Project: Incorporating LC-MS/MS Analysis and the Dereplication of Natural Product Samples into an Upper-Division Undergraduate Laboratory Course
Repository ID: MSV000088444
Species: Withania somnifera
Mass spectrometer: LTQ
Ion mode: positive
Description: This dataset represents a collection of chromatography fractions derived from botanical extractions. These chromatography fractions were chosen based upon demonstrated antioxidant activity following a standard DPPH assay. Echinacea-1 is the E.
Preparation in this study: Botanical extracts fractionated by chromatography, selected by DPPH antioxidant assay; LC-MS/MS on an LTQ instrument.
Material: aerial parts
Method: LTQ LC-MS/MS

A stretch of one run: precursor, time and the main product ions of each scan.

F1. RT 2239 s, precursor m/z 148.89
**minor [10-30%]** 148.88 / 120.97 / 106.84 / 92.87
**dominant [above 70% of base peak]** 132.79

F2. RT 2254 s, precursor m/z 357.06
**trace [below 10%]** 286.96 / 341.07
**minor [10-30%]** 266.99 / 268.03
**dominant [above 70% of base peak]** 268.95

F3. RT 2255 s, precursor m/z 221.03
**trace [below 10%]** 203.18 / 207.05 / 175.00 / 164.85
**minor [10-30%]** 221.03 / 193.17 / 206.00
**dominant [above 70% of base peak]** 72.82 / 204.93

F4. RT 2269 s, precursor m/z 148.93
**trace [below 10%]** 93.00
**minor [10-30%]** 120.93 / 148.98 / 106.91
**dominant [above 70% of base peak]** 132.92
